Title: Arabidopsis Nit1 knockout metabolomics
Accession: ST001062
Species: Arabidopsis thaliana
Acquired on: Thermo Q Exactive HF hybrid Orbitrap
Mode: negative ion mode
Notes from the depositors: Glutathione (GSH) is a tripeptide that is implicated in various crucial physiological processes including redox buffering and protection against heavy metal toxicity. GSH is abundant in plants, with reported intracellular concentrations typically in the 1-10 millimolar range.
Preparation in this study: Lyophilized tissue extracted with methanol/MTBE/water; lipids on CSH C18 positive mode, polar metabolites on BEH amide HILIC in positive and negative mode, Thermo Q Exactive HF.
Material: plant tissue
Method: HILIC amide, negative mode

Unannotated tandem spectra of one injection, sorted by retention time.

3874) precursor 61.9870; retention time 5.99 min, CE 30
<peaks>
(61.9870 100)
</peaks>

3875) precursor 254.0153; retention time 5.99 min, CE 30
<peaks>
(61.9871 100)
(216.9112 2)
</peaks>

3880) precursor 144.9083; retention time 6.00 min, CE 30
<peaks>
(80.9639 100)
(115.9197 1)
(144.9083 4)
</peaks>

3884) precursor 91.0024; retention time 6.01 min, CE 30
<peaks>
(74.2674 100)
(84.6481 86)
</peaks>

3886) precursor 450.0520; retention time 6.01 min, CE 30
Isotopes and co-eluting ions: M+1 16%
<peaks>
(74.9897 23)
(75.9931 3)
(76.9855 18)
(79.9561 11)
(81.9519 8)
(85.0283 3)
(95.9511 46)
(96.9589 100)
(97.9470 35)
(97.9575 5)
(98.9547 76)
(98.9630 15)
(205.0439 3)
(206.0481 3)
(208.0432 3)
(261.0102 3)
(276.9859 3)
(450.0547 65)
</peaks>

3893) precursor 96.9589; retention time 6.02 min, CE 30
<peaks>
(79.9560 5)
(96.9589 100)
</peaks>

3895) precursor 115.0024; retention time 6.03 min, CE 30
<peaks>
(53.5613 7)
(71.0125 100)
(115.0026 8)
</peaks>

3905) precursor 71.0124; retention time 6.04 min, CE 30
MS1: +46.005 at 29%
<peaks>
(51.7150 3)
(53.0022 7)
(64.4236 3)
(71.0125 100)
</peaks>

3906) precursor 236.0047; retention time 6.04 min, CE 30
<peaks>
(61.9871 100)
(142.9976 11)
</peaks>

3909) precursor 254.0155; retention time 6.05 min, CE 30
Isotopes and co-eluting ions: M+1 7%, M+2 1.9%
<peaks>
(61.9870 100)
</peaks>

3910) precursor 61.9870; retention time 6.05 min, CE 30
<peaks>
(61.9870 100)
</peaks>

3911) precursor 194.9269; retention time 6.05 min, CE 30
<peaks>
(59.0125 4)
(71.0127 4)
(74.9897 3)
(79.8871 2)
(96.9589 100)
(176.8946 2)
</peaks>

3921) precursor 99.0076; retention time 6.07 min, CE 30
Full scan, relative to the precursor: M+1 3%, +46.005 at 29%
<peaks>
(65.0632 3)
(71.0126 100)
(99.0075 6)
</peaks>

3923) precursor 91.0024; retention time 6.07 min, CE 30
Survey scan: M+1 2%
<peaks>
(68.2082 88)
(74.7758 100)
</peaks>

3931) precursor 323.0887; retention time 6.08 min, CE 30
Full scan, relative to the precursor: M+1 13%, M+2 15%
<peaks>
(70.0286 1)
(99.0078 3)
(114.0186 100)
(124.0030 3)
(174.0402 73)
(263.0677 27)
(323.0887 93)
</peaks>

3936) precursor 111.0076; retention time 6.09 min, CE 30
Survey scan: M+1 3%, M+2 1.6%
<peaks>
(55.0177 26)
(59.3689 4)
(64.7459 5)
(75.7826 4)
(83.0126 100)
(111.0076 21)
</peaks>

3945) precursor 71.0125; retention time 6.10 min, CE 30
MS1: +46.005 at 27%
<peaks>
(53.0020 9)
(71.0126 100)
</peaks>

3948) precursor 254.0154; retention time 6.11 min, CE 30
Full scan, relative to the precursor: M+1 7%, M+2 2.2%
<peaks>
(61.9871 100)
</peaks>

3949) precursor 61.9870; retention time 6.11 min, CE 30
<peaks>
(61.9870 100)
</peaks>

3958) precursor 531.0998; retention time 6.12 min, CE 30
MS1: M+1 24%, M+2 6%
<peaks>
(61.9871 10)
(71.0126 11)
(115.0026 5)
(147.0443 1)
(149.0238 3)
(164.0471 17)
(179.0703 3)
(208.0375 3)
(223.0610 100)
(339.0729 1)
</peaks>

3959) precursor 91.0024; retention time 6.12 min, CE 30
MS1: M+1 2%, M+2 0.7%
<peaks>
(69.4523 99)
(75.1723 94)
(81.9784 100)
</peaks>

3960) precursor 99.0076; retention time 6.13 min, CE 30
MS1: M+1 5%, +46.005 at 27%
<peaks>
(53.0019 3)
(71.0126 100)
(99.0075 13)
</peaks>

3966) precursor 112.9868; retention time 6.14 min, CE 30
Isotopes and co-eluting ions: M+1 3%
<peaks>
(50.2908 51)
(50.6640 56)
(60.3632 48)
(61.8060 57)
(68.9943 100)
(74.7196 56)
(78.1970 60)
(84.4503 56)
(85.0283 85)
(105.4282 66)
</peaks>

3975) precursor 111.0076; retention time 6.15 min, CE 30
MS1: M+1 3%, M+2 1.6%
<peaks>
(51.0169 4)
(55.0177 26)
(83.0127 100)
(111.0079 25)
</peaks>

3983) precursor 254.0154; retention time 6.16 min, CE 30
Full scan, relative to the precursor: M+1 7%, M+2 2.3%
<peaks>
(61.9870 100)
(216.6395 1)
</peaks>

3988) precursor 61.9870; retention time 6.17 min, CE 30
<peaks>
(61.9870 100)
</peaks>

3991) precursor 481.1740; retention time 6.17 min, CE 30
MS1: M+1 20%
<peaks>
(50.9834 1)
(89.0231 7)
(113.0233 1)
(131.0336 2)
(149.0446 45)
(150.0478 1)
(319.0829 1)
(337.0968 1)
(349.1320 11)
(419.1740 1)
(481.1742 100)
</peaks>

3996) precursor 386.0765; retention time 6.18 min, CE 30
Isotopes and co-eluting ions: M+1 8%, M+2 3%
<peaks>
(79.9569 1)
(194.0488 100)
</peaks>

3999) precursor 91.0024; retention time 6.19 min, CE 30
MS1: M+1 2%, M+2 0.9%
<peaks>
(73.4915 90)
(74.2865 93)
(86.5866 100)
</peaks>

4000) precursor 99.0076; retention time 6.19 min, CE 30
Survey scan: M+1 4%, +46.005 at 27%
<peaks>
(60.8913 4)
(71.0126 100)
(75.9441 3)
(94.0054 3)
(99.0077 16)
</peaks>

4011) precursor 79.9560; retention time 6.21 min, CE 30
<peaks>
(64.2655 1)
(79.9561 100)
</peaks>

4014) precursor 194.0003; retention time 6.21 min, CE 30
<peaks>
(79.9561 100)
(80.9638 7)
(106.9797 18)
</peaks>

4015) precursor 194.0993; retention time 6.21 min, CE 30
<peaks>
(79.9561 100)
(80.9640 8)
(106.9798 18)
</peaks>

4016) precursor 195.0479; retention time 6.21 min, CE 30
<peaks>
(79.9561 8)
(80.9557 1)
(80.9641 1)
(106.9797 1)
(195.0516 100)
</peaks>

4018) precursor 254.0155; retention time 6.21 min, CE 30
<peaks>
(61.9871 100)
(214.0915 3)
</peaks>

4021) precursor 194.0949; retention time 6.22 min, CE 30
<peaks>
(79.9561 100)
(80.9639 7)
(106.9797 17)
(194.0915 5)
</peaks>

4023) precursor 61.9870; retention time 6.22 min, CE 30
<peaks>
(61.9870 100)
</peaks>

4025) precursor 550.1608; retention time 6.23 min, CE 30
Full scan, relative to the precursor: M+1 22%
<peaks>
(79.9560 2)
(194.0488 100)
</peaks>

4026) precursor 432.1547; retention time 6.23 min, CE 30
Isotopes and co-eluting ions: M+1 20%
<peaks>
(79.9560 2)
(194.0488 100)
</peaks>

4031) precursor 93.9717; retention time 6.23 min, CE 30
<peaks>
(66.5089 100)
(70.5787 96)
(75.1866 100)
(81.4406 89)
(90.8504 97)
</peaks>

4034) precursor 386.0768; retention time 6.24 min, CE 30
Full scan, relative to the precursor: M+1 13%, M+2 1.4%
<peaks>
(79.9560 1)
(194.0487 100)
</peaks>

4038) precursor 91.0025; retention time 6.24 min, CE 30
<peaks>
(54.8675 88)
(58.1614 100)
(88.3055 87)
</peaks>

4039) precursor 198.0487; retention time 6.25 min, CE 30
<peaks>
(81.9519 3)
(83.9510 2)
(83.9562 4)
(198.0479 100)
</peaks>

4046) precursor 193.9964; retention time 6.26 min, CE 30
<peaks>
(79.9561 100)
(80.9640 6)
(106.9798 16)
</peaks>

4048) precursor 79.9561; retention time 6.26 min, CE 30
<peaks>
(74.2989 2)
(79.9561 100)
</peaks>

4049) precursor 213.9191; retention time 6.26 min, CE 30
<peaks>
(66.9648 100)
(86.9805 50)
(95.1182 55)
(138.0390 56)
</peaks>

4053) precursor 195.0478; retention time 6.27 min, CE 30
<peaks>
(79.9561 7)
(80.9556 1)
(106.9797 1)
(195.0518 100)
</peaks>

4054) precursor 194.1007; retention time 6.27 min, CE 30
<peaks>
(79.9561 100)
(80.9639 7)
(106.9799 18)
</peaks>

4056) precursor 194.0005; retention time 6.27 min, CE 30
<peaks>
(79.9561 100)
(106.9798 15)
</peaks>

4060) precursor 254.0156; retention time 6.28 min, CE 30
<peaks>
(61.9871 100)
(214.6791 2)
</peaks>

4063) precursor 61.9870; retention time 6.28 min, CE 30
<peaks>
(61.9870 100)
</peaks>

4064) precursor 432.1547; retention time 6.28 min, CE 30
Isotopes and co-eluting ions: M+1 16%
<peaks>
(79.9560 3)
(96.9589 1)
(194.0063 1)
(194.0488 100)
</peaks>

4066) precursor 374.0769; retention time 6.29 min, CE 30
<peaks>
(79.9560 2)
(194.0487 100)
</peaks>

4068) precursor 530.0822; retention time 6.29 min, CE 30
<peaks>
(79.9567 1)
(194.0056 1)
(194.0487 100)
</peaks>

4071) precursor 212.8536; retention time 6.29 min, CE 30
<peaks>
(53.0721 13)
(63.9611 17)
(64.9692 100)
(93.0525 15)
(120.8981 24)
(147.1005 24)
(149.1155 68)
(166.8903 14)
(184.9024 23)
(197.9915 14)
</peaks>

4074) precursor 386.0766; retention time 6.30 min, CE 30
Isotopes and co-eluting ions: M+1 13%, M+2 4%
<peaks>
(79.9558 1)
(194.0488 100)
(194.0910 1)
</peaks>

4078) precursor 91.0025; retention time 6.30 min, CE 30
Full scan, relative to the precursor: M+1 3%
<peaks>
(83.2253 100)
</peaks>

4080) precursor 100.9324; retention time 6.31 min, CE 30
<peaks>
(55.2459 3)
(56.2222 3)
(56.6329 3)
(60.1870 4)
(60.2353 3)
(84.7559 3)
(100.9325 100)
</peaks>

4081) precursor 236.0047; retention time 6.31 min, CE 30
<peaks>
(61.9870 100)
(120.0443 4)
(142.9976 10)
(192.0661 1)
</peaks>

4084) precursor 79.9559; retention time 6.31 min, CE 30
<peaks>
(60.1522 2)
(62.5057 2)
(77.8899 2)
(79.9561 100)
</peaks>

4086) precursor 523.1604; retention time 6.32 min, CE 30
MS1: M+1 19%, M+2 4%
<peaks>
(79.9560 1)
(194.0487 100)
(194.0906 1)
</peaks>

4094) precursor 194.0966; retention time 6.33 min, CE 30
<peaks>
(79.9561 100)
(80.9639 7)
(106.9797 17)
</peaks>

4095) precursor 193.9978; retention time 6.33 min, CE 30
<peaks>
(79.9561 100)
(106.9797 16)
</peaks>

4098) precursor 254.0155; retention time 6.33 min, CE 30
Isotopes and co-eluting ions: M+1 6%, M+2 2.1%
<peaks>
(61.9870 100)
</peaks>

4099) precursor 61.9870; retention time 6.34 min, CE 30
<peaks>
(61.9870 100)
</peaks>

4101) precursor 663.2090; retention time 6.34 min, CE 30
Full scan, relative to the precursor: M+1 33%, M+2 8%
<peaks>
(79.9559 2)
(194.0487 100)
(194.0915 1)
</peaks>

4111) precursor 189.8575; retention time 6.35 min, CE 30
<peaks>
(61.9871 15)
(143.8642 100)
(146.0437 2)
(161.8750 47)
(189.8574 12)
</peaks>

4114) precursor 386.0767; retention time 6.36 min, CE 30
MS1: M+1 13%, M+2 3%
<peaks>
(79.9558 1)
(194.0065 1)
(194.0488 100)
</peaks>

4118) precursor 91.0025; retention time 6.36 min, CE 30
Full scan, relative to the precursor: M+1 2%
<peaks>
(51.7745 88)
(55.8635 92)
(56.3450 97)
(67.1411 77)
(69.7726 100)
</peaks>

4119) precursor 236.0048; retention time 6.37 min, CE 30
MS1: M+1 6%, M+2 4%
<peaks>
(61.9870 100)
(142.9976 9)
(173.0083 1)
</peaks>

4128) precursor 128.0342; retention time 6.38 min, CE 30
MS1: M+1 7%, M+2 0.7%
<peaks>
(66.5467 1)
(128.0343 100)
</peaks>

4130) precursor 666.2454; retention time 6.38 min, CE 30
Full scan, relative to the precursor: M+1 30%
<peaks>
(79.9568 1)
(194.0066 1)
(194.0488 100)
(212.8345 2)
</peaks>

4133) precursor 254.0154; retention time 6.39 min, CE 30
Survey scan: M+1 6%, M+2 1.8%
<peaks>
(61.9871 100)
(214.5384 1)
</peaks>

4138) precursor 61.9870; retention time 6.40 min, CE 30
<peaks>
(61.9870 100)
</peaks>
